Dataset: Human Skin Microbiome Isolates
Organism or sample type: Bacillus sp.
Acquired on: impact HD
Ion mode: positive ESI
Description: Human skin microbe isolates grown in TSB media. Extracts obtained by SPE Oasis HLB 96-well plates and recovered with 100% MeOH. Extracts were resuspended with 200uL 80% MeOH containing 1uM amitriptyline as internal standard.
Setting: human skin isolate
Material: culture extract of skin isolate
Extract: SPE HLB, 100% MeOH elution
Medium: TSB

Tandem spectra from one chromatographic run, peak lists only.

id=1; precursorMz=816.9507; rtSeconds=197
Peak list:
Mz: 70.030 | i: 0.152
Mz: 120.053 | i: 0.165
Mz: 155.058 | i: 0.124
Mz: 183.129 | i: 0.188
Mz: 230.097 | i: 0.211
Mz: 263.124 | i: 0.416
Mz: 264.127 | i: 0.126
Mz: 266.100 | i: 0.242
Mz: 351.193 | i: 1.000
Mz: 352.197 | i: 0.216
Mz: 354.212 | i: 0.125
Mz: 360.182 | i: 0.534
Mz: 361.187 | i: 0.562
Mz: 362.187 | i: 0.341
Mz: 379.190 | i: 0.661
Mz: 380.194 | i: 0.138
Mz: 450.268 | i: 0.274
Mz: 478.261 | i: 0.557
Mz: 479.265 | i: 0.215
Mz: 591.348 | i: 0.135
Mz: 813.475 | i: 0.185
Mz: 816.951 | i: 0.793

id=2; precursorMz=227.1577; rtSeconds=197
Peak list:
Mz: 69.036 | i: 0.068
Mz: 72.010 | i: 0.114
Mz: 85.007 | i: 0.078
Mz: 86.064 | i: 0.824
Mz: 95.017 | i: 0.071
Mz: 98.066 | i: 0.122
Mz: 98.943 | i: 0.088
Mz: 113.004 | i: 0.114
Mz: 114.015 | i: 0.118
Mz: 114.063 | i: 0.490
Mz: 126.062 | i: 0.076
Mz: 132.987 | i: 0.071
Mz: 134.997 | i: 0.178
Mz: 136.994 | i: 0.117
Mz: 154.135 | i: 1.000
Mz: 155.008 | i: 0.069
Mz: 155.138 | i: 0.087
Mz: 167.001 | i: 0.081
Mz: 182.061 | i: 0.108
Mz: 182.132 | i: 0.220
Mz: 199.159 | i: 0.074
Mz: 227.155 | i: 0.107

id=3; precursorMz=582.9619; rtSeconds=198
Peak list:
Mz: 70.030 | i: 0.257
Mz: 110.042 | i: 0.286
Mz: 120.053 | i: 0.135
Mz: 129.076 | i: 0.255
Mz: 136.051 | i: 0.135
Mz: 166.065 | i: 0.114
Mz: 169.111 | i: 0.265
Mz: 181.076 | i: 0.106
Mz: 183.128 | i: 0.085
Mz: 197.108 | i: 0.139
Mz: 209.074 | i: 0.097
Mz: 217.115 | i: 0.123
Mz: 226.138 | i: 0.219
Mz: 229.138 | i: 0.101
Mz: 245.112 | i: 0.066
Mz: 261.107 | i: 0.066
Mz: 263.124 | i: 1.000
Mz: 264.128 | i: 0.170
Mz: 266.146 | i: 0.134
Mz: 326.161 | i: 0.130
Mz: 371.681 | i: 0.062
Mz: 526.244 | i: 0.101

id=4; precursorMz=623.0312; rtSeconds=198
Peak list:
Mz: 136.050 | i: 0.049
Mz: 183.129 | i: 0.051
Mz: 189.067 | i: 0.042
Mz: 263.124 | i: 0.048
Mz: 269.923 | i: 0.044
Mz: 289.931 | i: 0.078
Mz: 290.914 | i: 0.043
Mz: 331.943 | i: 0.123
Mz: 351.951 | i: 0.080
Mz: 353.946 | i: 0.043
Mz: 373.957 | i: 0.047
Mz: 393.964 | i: 0.216
Mz: 413.970 | i: 0.146
Mz: 415.966 | i: 0.141
Mz: 455.982 | i: 0.194
Mz: 457.980 | i: 0.056
Mz: 475.989 | i: 0.211
Mz: 477.985 | i: 0.374
Mz: 540.004 | i: 1.000
Mz: 541.008 | i: 0.101
Mz: 558.015 | i: 0.333
Mz: 623.031 | i: 0.909

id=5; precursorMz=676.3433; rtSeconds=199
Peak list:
Mz: 70.030 | i: 0.102
Mz: 104.023 | i: 0.072
Mz: 120.053 | i: 0.096
Mz: 166.064 | i: 0.114
Mz: 169.111 | i: 0.044
Mz: 181.076 | i: 0.072
Mz: 189.067 | i: 0.049
Mz: 201.086 | i: 0.064
Mz: 209.073 | i: 0.068
Mz: 213.105 | i: 0.065
Mz: 217.116 | i: 0.107
Mz: 226.138 | i: 0.149
Mz: 229.084 | i: 0.060
Mz: 245.113 | i: 0.066
Mz: 263.124 | i: 1.000
Mz: 264.128 | i: 0.189
Mz: 326.160 | i: 0.063
Mz: 375.194 | i: 0.046
Mz: 376.160 | i: 0.154
Mz: 389.211 | i: 0.064
Mz: 460.287 | i: 0.046
Mz: 676.342 | i: 0.086

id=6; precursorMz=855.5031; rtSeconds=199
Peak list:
Mz: 169.112 | i: 0.033
Mz: 197.109 | i: 0.070
Mz: 199.088 | i: 0.040
Mz: 263.125 | i: 0.185
Mz: 264.128 | i: 0.030
Mz: 296.185 | i: 0.074
Mz: 298.164 | i: 0.188
Mz: 299.168 | i: 0.029
Mz: 360.183 | i: 1.000
Mz: 361.186 | i: 0.224
Mz: 362.189 | i: 0.029
Mz: 369.242 | i: 0.062
Mz: 395.258 | i: 0.041
Mz: 397.237 | i: 0.355
Mz: 398.240 | i: 0.079
Mz: 459.255 | i: 0.053
Mz: 468.314 | i: 0.068
Mz: 478.298 | i: 0.058
Mz: 496.310 | i: 0.336
Mz: 497.313 | i: 0.096
Mz: 593.364 | i: 0.028
Mz: 855.501 | i: 0.143

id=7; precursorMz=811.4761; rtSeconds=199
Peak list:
Mz: 155.058 | i: 0.068
Mz: 169.112 | i: 0.061
Mz: 197.108 | i: 0.052
Mz: 226.137 | i: 0.061
Mz: 254.134 | i: 0.158
Mz: 263.125 | i: 0.238
Mz: 264.128 | i: 0.038
Mz: 308.185 | i: 0.037
Mz: 325.213 | i: 0.146
Mz: 351.193 | i: 0.038
Mz: 353.209 | i: 0.225
Mz: 354.212 | i: 0.049
Mz: 360.183 | i: 1.000
Mz: 361.186 | i: 0.235
Mz: 407.258 | i: 0.038
Mz: 424.286 | i: 0.139
Mz: 425.289 | i: 0.043
Mz: 452.281 | i: 0.180
Mz: 453.284 | i: 0.058
Mz: 459.254 | i: 0.042
Mz: 549.338 | i: 0.031
Mz: 811.475 | i: 0.049

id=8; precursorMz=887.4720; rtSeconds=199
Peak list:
Mz: 155.058 | i: 0.058
Mz: 183.128 | i: 0.087
Mz: 211.126 | i: 0.061
Mz: 233.111 | i: 0.070
Mz: 252.119 | i: 0.071
Mz: 261.109 | i: 0.094
Mz: 337.213 | i: 0.344
Mz: 338.216 | i: 0.064
Mz: 365.210 | i: 0.464
Mz: 366.213 | i: 0.099
Mz: 408.184 | i: 0.056
Mz: 480.277 | i: 0.528
Mz: 481.280 | i: 0.139
Mz: 505.241 | i: 0.042
Mz: 512.284 | i: 0.043
Mz: 562.264 | i: 0.045
Mz: 627.351 | i: 0.095
Mz: 628.352 | i: 0.040
Mz: 744.410 | i: 0.064
Mz: 772.405 | i: 0.130
Mz: 773.407 | i: 0.059
Mz: 887.471 | i: 1.000

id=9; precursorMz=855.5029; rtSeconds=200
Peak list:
Mz: 169.112 | i: 0.036
Mz: 197.109 | i: 0.081
Mz: 199.089 | i: 0.043
Mz: 263.125 | i: 0.212
Mz: 264.128 | i: 0.031
Mz: 280.152 | i: 0.032
Mz: 296.185 | i: 0.078
Mz: 298.164 | i: 0.204
Mz: 299.167 | i: 0.032
Mz: 360.183 | i: 1.000
Mz: 361.186 | i: 0.220
Mz: 362.189 | i: 0.031
Mz: 369.241 | i: 0.070
Mz: 395.258 | i: 0.041
Mz: 397.238 | i: 0.362
Mz: 398.241 | i: 0.081
Mz: 459.255 | i: 0.049
Mz: 468.314 | i: 0.069
Mz: 478.298 | i: 0.057
Mz: 496.309 | i: 0.324
Mz: 497.312 | i: 0.095
Mz: 855.501 | i: 0.130

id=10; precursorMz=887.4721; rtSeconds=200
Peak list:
Mz: 155.058 | i: 0.065
Mz: 183.128 | i: 0.086
Mz: 211.126 | i: 0.067
Mz: 233.112 | i: 0.082
Mz: 245.113 | i: 0.046
Mz: 252.119 | i: 0.071
Mz: 261.109 | i: 0.100
Mz: 337.214 | i: 0.362
Mz: 338.216 | i: 0.071
Mz: 365.210 | i: 0.505
Mz: 366.213 | i: 0.102
Mz: 408.185 | i: 0.051
Mz: 480.278 | i: 0.567
Mz: 481.281 | i: 0.145
Mz: 505.242 | i: 0.042
Mz: 512.284 | i: 0.045
Mz: 562.264 | i: 0.042
Mz: 627.350 | i: 0.101
Mz: 744.411 | i: 0.063
Mz: 772.406 | i: 0.141
Mz: 773.409 | i: 0.065
Mz: 887.471 | i: 1.000

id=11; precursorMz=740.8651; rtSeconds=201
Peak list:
Mz: 70.030 | i: 0.068
Mz: 166.064 | i: 0.094
Mz: 167.060 | i: 0.053
Mz: 185.072 | i: 0.099
Mz: 209.074 | i: 0.050
Mz: 217.116 | i: 0.210
Mz: 226.138 | i: 0.153
Mz: 233.079 | i: 0.157
Mz: 245.113 | i: 0.118
Mz: 261.076 | i: 0.080
Mz: 263.125 | i: 1.000
Mz: 264.128 | i: 0.174
Mz: 326.161 | i: 0.051
Mz: 351.193 | i: 0.051
Mz: 374.163 | i: 0.042
Mz: 389.211 | i: 0.042
Mz: 588.303 | i: 0.045
Mz: 610.820 | i: 0.084
Mz: 611.322 | i: 0.078
Mz: 633.340 | i: 0.049
Mz: 714.385 | i: 0.132
Mz: 715.388 | i: 0.059

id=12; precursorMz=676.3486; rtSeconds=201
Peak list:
Mz: 120.053 | i: 0.184
Mz: 166.064 | i: 0.112
Mz: 177.081 | i: 0.099
Mz: 189.067 | i: 0.500
Mz: 205.079 | i: 0.104
Mz: 213.105 | i: 0.158
Mz: 217.116 | i: 0.091
Mz: 226.138 | i: 0.152
Mz: 263.124 | i: 1.000
Mz: 264.128 | i: 0.185
Mz: 273.146 | i: 0.182
Mz: 318.170 | i: 0.127
Mz: 347.199 | i: 0.178
Mz: 375.194 | i: 0.400
Mz: 376.162 | i: 0.149
Mz: 376.197 | i: 0.102
Mz: 386.237 | i: 0.124
Mz: 460.287 | i: 0.501
Mz: 461.289 | i: 0.164
Mz: 488.284 | i: 0.381
Mz: 489.285 | i: 0.136
Mz: 676.351 | i: 0.095

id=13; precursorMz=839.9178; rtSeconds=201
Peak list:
Mz: 115.059 | i: 0.114
Mz: 155.094 | i: 0.108
Mz: 166.064 | i: 0.113
Mz: 209.074 | i: 0.151
Mz: 226.102 | i: 0.342
Mz: 226.139 | i: 0.103
Mz: 244.114 | i: 0.301
Mz: 263.125 | i: 1.000
Mz: 264.128 | i: 0.165
Mz: 323.160 | i: 0.113
Mz: 341.172 | i: 0.986
Mz: 342.175 | i: 0.227
Mz: 406.201 | i: 0.117
Mz: 415.195 | i: 0.133
Mz: 434.198 | i: 0.338
Mz: 531.254 | i: 0.117
Mz: 644.341 | i: 0.130
Mz: 689.335 | i: 0.119
Mz: 817.923 | i: 0.253
Mz: 818.422 | i: 0.250
Mz: 818.924 | i: 0.168
Mz: 839.916 | i: 0.318

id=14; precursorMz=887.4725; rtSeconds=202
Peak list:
Mz: 120.053 | i: 0.056
Mz: 155.058 | i: 0.079
Mz: 183.128 | i: 0.106
Mz: 211.126 | i: 0.081
Mz: 233.112 | i: 0.093
Mz: 252.119 | i: 0.093
Mz: 261.109 | i: 0.106
Mz: 337.213 | i: 0.390
Mz: 338.217 | i: 0.066
Mz: 341.172 | i: 0.051
Mz: 365.210 | i: 0.548
Mz: 366.213 | i: 0.119
Mz: 383.221 | i: 0.122
Mz: 408.184 | i: 0.050
Mz: 480.277 | i: 0.595
Mz: 481.281 | i: 0.164
Mz: 562.264 | i: 0.050
Mz: 627.350 | i: 0.139
Mz: 744.411 | i: 0.070
Mz: 772.405 | i: 0.150
Mz: 773.410 | i: 0.066
Mz: 887.470 | i: 1.000

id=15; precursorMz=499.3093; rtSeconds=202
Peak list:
Mz: 70.030 | i: 0.455
Mz: 72.046 | i: 0.114
Mz: 86.064 | i: 0.886
Mz: 118.058 | i: 0.194
Mz: 155.058 | i: 0.147
Mz: 183.128 | i: 0.490
Mz: 211.126 | i: 0.217
Mz: 231.153 | i: 0.798
Mz: 232.155 | i: 0.115
Mz: 239.135 | i: 0.449
Mz: 240.141 | i: 0.203
Mz: 256.162 | i: 0.211
Mz: 265.152 | i: 0.638
Mz: 279.149 | i: 0.172
Mz: 296.159 | i: 0.138
Mz: 313.185 | i: 0.189
Mz: 313.681 | i: 0.733
Mz: 314.183 | i: 0.360
Mz: 327.678 | i: 1.000
Mz: 328.181 | i: 0.495
Mz: 370.224 | i: 0.105
Mz: 384.224 | i: 0.096

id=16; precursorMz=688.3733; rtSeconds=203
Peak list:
Mz: 70.030 | i: 0.111
Mz: 116.042 | i: 0.232
Mz: 155.058 | i: 0.068
Mz: 169.111 | i: 1.000
Mz: 170.115 | i: 0.106
Mz: 197.109 | i: 0.237
Mz: 263.124 | i: 0.063
Mz: 310.200 | i: 0.073
Mz: 338.125 | i: 0.580
Mz: 339.128 | i: 0.105
Mz: 409.202 | i: 0.518
Mz: 410.205 | i: 0.129
Mz: 410.243 | i: 0.058
Mz: 437.197 | i: 0.692
Mz: 438.199 | i: 0.186
Mz: 550.284 | i: 0.151
Mz: 568.332 | i: 0.121
Mz: 568.833 | i: 0.091
Mz: 573.313 | i: 0.121
Mz: 574.317 | i: 0.062
Mz: 607.308 | i: 0.057
Mz: 683.399 | i: 0.062

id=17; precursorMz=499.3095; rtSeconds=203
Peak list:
Mz: 70.030 | i: 0.417
Mz: 86.064 | i: 0.995
Mz: 118.058 | i: 0.228
Mz: 120.053 | i: 0.165
Mz: 155.057 | i: 0.159
Mz: 183.128 | i: 0.615
Mz: 211.125 | i: 0.211
Mz: 231.153 | i: 0.875
Mz: 232.156 | i: 0.127
Mz: 239.135 | i: 0.380
Mz: 240.140 | i: 0.250
Mz: 256.162 | i: 0.269
Mz: 265.152 | i: 0.751
Mz: 279.149 | i: 0.179
Mz: 296.160 | i: 0.139
Mz: 313.186 | i: 0.184
Mz: 313.681 | i: 0.832
Mz: 314.183 | i: 0.378
Mz: 327.679 | i: 1.000
Mz: 328.181 | i: 0.463
Mz: 370.226 | i: 0.182
Mz: 410.245 | i: 0.112

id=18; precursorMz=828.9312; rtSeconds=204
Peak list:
Mz: 115.058 | i: 0.057
Mz: 198.104 | i: 0.038
Mz: 209.073 | i: 0.050
Mz: 226.102 | i: 0.164
Mz: 244.113 | i: 0.256
Mz: 245.115 | i: 0.049
Mz: 323.161 | i: 0.072
Mz: 341.172 | i: 1.000
Mz: 342.175 | i: 0.201
Mz: 395.221 | i: 0.069
Mz: 406.202 | i: 0.068
Mz: 434.198 | i: 0.200
Mz: 435.201 | i: 0.055
Mz: 436.251 | i: 0.065
Mz: 488.247 | i: 0.055
Mz: 526.267 | i: 0.120
Mz: 531.254 | i: 0.082
Mz: 616.345 | i: 0.067
Mz: 644.340 | i: 0.099
Mz: 645.344 | i: 0.104
Mz: 673.338 | i: 0.219
Mz: 674.342 | i: 0.106

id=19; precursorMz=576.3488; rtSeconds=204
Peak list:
Mz: 70.030 | i: 0.163
Mz: 86.064 | i: 0.397
Mz: 155.058 | i: 0.200
Mz: 183.128 | i: 0.370
Mz: 211.126 | i: 0.250
Mz: 231.153 | i: 0.560
Mz: 232.157 | i: 0.088
Mz: 331.182 | i: 0.111
Mz: 342.193 | i: 0.189
Mz: 342.695 | i: 0.092
Mz: 356.191 | i: 0.122
Mz: 390.722 | i: 0.427
Mz: 391.223 | i: 0.278
Mz: 404.720 | i: 1.000
Mz: 405.221 | i: 0.606
Mz: 405.722 | i: 0.156
Mz: 410.245 | i: 0.139
Mz: 447.266 | i: 0.310
Mz: 447.766 | i: 0.194
Mz: 461.264 | i: 0.370
Mz: 461.764 | i: 0.181
Mz: 574.356 | i: 0.520

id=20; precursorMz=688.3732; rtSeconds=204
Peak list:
Mz: 70.030 | i: 0.181
Mz: 86.064 | i: 0.114
Mz: 116.043 | i: 0.228
Mz: 120.052 | i: 0.110
Mz: 136.049 | i: 0.132
Mz: 155.058 | i: 0.091
Mz: 169.111 | i: 1.000
Mz: 170.114 | i: 0.088
Mz: 197.109 | i: 0.250
Mz: 229.138 | i: 0.120
Mz: 263.123 | i: 0.154
Mz: 338.125 | i: 0.541
Mz: 339.127 | i: 0.127
Mz: 409.201 | i: 0.487
Mz: 410.206 | i: 0.108
Mz: 437.198 | i: 0.707
Mz: 438.202 | i: 0.193
Mz: 550.283 | i: 0.139
Mz: 568.333 | i: 0.085
Mz: 568.834 | i: 0.100
Mz: 573.314 | i: 0.111
Mz: 574.322 | i: 0.082

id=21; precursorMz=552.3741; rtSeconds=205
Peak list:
Mz: 70.030 | i: 0.130
Mz: 86.064 | i: 0.070
Mz: 126.028 | i: 0.032
Mz: 183.128 | i: 0.421
Mz: 184.132 | i: 0.060
Mz: 211.126 | i: 0.497
Mz: 212.129 | i: 0.071
Mz: 229.138 | i: 1.000
Mz: 230.141 | i: 0.139
Mz: 244.114 | i: 0.024
Mz: 306.206 | i: 0.044
Mz: 324.217 | i: 0.087
Mz: 342.229 | i: 0.041
Mz: 439.287 | i: 0.026
Mz: 552.374 | i: 0.067

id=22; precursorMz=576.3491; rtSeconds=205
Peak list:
Mz: 70.030 | i: 0.200
Mz: 86.064 | i: 0.378
Mz: 127.060 | i: 0.099
Mz: 155.058 | i: 0.164
Mz: 183.128 | i: 0.361
Mz: 211.126 | i: 0.234
Mz: 229.138 | i: 0.090
Mz: 231.153 | i: 0.519
Mz: 342.193 | i: 0.187
Mz: 342.695 | i: 0.086
Mz: 356.191 | i: 0.129
Mz: 390.722 | i: 0.494
Mz: 391.224 | i: 0.248
Mz: 404.720 | i: 1.000
Mz: 405.221 | i: 0.574
Mz: 405.722 | i: 0.173
Mz: 410.246 | i: 0.149
Mz: 447.266 | i: 0.271
Mz: 447.766 | i: 0.188
Mz: 461.263 | i: 0.332
Mz: 461.767 | i: 0.161
Mz: 574.355 | i: 0.278

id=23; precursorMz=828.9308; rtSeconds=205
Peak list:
Mz: 115.058 | i: 0.049
Mz: 198.104 | i: 0.035
Mz: 209.073 | i: 0.046
Mz: 226.101 | i: 0.158
Mz: 244.113 | i: 0.258
Mz: 245.114 | i: 0.046
Mz: 323.160 | i: 0.066
Mz: 341.172 | i: 1.000
Mz: 342.175 | i: 0.200
Mz: 395.221 | i: 0.068
Mz: 406.201 | i: 0.068
Mz: 434.197 | i: 0.192
Mz: 435.200 | i: 0.052
Mz: 436.250 | i: 0.068
Mz: 488.246 | i: 0.052
Mz: 526.267 | i: 0.116
Mz: 531.254 | i: 0.083
Mz: 616.345 | i: 0.063
Mz: 644.340 | i: 0.102
Mz: 645.342 | i: 0.101
Mz: 673.339 | i: 0.220
Mz: 674.342 | i: 0.105

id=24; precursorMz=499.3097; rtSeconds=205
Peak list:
Mz: 70.030 | i: 0.412
Mz: 86.065 | i: 0.553
Mz: 116.043 | i: 0.804
Mz: 120.053 | i: 0.641
Mz: 171.128 | i: 1.000
Mz: 183.128 | i: 0.322
Mz: 195.093 | i: 0.243
Mz: 197.108 | i: 0.240
Mz: 199.125 | i: 0.845
Mz: 217.116 | i: 0.406
Mz: 226.101 | i: 0.285
Mz: 227.085 | i: 0.396
Mz: 231.153 | i: 0.321
Mz: 245.112 | i: 0.434
Mz: 265.151 | i: 0.228
Mz: 313.682 | i: 0.377
Mz: 314.180 | i: 0.304
Mz: 327.679 | i: 0.424
Mz: 342.172 | i: 0.863
Mz: 358.204 | i: 0.242
Mz: 427.264 | i: 0.314
Mz: 455.261 | i: 0.600

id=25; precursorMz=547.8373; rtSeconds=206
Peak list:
Mz: 70.030 | i: 0.131
Mz: 86.064 | i: 0.134
Mz: 120.053 | i: 0.043
Mz: 169.111 | i: 0.051
Mz: 183.128 | i: 0.312
Mz: 211.126 | i: 0.520
Mz: 229.138 | i: 1.000
Mz: 231.154 | i: 0.087
Mz: 244.113 | i: 0.044
Mz: 263.125 | i: 0.101
Mz: 313.681 | i: 0.086
Mz: 324.217 | i: 0.152
Mz: 327.679 | i: 0.049
Mz: 342.230 | i: 0.063
Mz: 360.183 | i: 0.040
Mz: 362.210 | i: 0.126
Mz: 362.710 | i: 0.054
Mz: 376.208 | i: 0.275
Mz: 376.709 | i: 0.132
Mz: 377.213 | i: 0.046
Mz: 432.751 | i: 0.056
Mz: 439.283 | i: 0.055

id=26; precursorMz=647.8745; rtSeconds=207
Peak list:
Mz: 70.030 | i: 0.046
Mz: 120.052 | i: 0.026
Mz: 155.057 | i: 0.031
Mz: 169.111 | i: 0.045
Mz: 183.128 | i: 0.069
Mz: 195.093 | i: 0.030
Mz: 197.109 | i: 0.059
Mz: 211.126 | i: 0.082
Mz: 230.097 | i: 0.042
Mz: 263.124 | i: 0.559
Mz: 264.128 | i: 0.103
Mz: 296.185 | i: 0.057
Mz: 312.180 | i: 0.057
Mz: 360.183 | i: 1.000
Mz: 361.186 | i: 0.260
Mz: 362.189 | i: 0.033
Mz: 440.243 | i: 0.060
Mz: 523.284 | i: 0.075
Mz: 524.286 | i: 0.028
Mz: 541.297 | i: 0.134
Mz: 542.298 | i: 0.055
Mz: 644.790 | i: 0.030

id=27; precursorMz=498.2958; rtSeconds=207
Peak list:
Mz: 70.030 | i: 0.232
Mz: 84.012 | i: 0.144
Mz: 86.064 | i: 0.273
Mz: 101.041 | i: 0.206
Mz: 116.042 | i: 0.782
Mz: 120.053 | i: 0.540
Mz: 171.127 | i: 1.000
Mz: 195.092 | i: 0.261
Mz: 197.109 | i: 0.216
Mz: 199.124 | i: 0.937
Mz: 217.116 | i: 0.320
Mz: 226.101 | i: 0.259
Mz: 227.086 | i: 0.359
Mz: 245.113 | i: 0.409
Mz: 314.176 | i: 0.172
Mz: 342.171 | i: 0.970
Mz: 343.174 | i: 0.260
Mz: 358.202 | i: 0.204
Mz: 427.264 | i: 0.333
Mz: 455.260 | i: 0.569
Mz: 456.263 | i: 0.220
Mz: 472.286 | i: 0.179

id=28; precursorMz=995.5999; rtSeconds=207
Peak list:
Mz: 199.125 | i: 0.054
Mz: 296.185 | i: 0.039
Mz: 342.172 | i: 0.125
Mz: 395.258 | i: 0.043
Mz: 427.266 | i: 0.041
Mz: 455.259 | i: 0.160
Mz: 456.262 | i: 0.047
Mz: 554.332 | i: 0.042
Mz: 583.322 | i: 0.274
Mz: 584.325 | i: 0.108
Mz: 601.333 | i: 0.116
Mz: 682.391 | i: 0.070
Mz: 698.388 | i: 1.000
Mz: 699.392 | i: 0.409
Mz: 700.396 | i: 0.113
Mz: 752.472 | i: 0.142
Mz: 753.479 | i: 0.072
Mz: 797.459 | i: 0.082
Mz: 880.534 | i: 0.216
Mz: 881.537 | i: 0.113
Mz: 882.539 | i: 0.040
Mz: 995.597 | i: 0.271

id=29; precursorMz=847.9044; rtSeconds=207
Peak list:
Mz: 70.030 | i: 0.036
Mz: 115.058 | i: 0.053
Mz: 181.077 | i: 0.045
Mz: 209.072 | i: 0.061
Mz: 226.101 | i: 0.076
Mz: 244.114 | i: 0.054
Mz: 263.125 | i: 0.068
Mz: 341.172 | i: 0.163
Mz: 434.199 | i: 0.074
Mz: 526.234 | i: 0.039
Mz: 590.279 | i: 0.037
Mz: 631.300 | i: 0.041
Mz: 663.815 | i: 0.105
Mz: 664.319 | i: 0.072
Mz: 664.815 | i: 0.039
Mz: 677.815 | i: 0.065
Mz: 678.316 | i: 0.065
Mz: 783.874 | i: 0.053
Mz: 825.896 | i: 0.037
Mz: 839.394 | i: 0.056
Mz: 839.889 | i: 0.050
Mz: 847.902 | i: 1.000

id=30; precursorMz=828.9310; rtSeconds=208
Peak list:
Mz: 115.058 | i: 0.055
Mz: 198.105 | i: 0.046
Mz: 209.074 | i: 0.057
Mz: 226.101 | i: 0.180
Mz: 244.113 | i: 0.268
Mz: 245.115 | i: 0.049
Mz: 323.161 | i: 0.067
Mz: 341.172 | i: 1.000
Mz: 342.175 | i: 0.200
Mz: 395.221 | i: 0.074
Mz: 406.202 | i: 0.070
Mz: 434.198 | i: 0.197
Mz: 435.201 | i: 0.052
Mz: 436.250 | i: 0.063
Mz: 488.247 | i: 0.052
Mz: 526.267 | i: 0.125
Mz: 531.254 | i: 0.078
Mz: 616.345 | i: 0.057
Mz: 644.340 | i: 0.089
Mz: 645.343 | i: 0.098
Mz: 673.340 | i: 0.225
Mz: 674.343 | i: 0.094
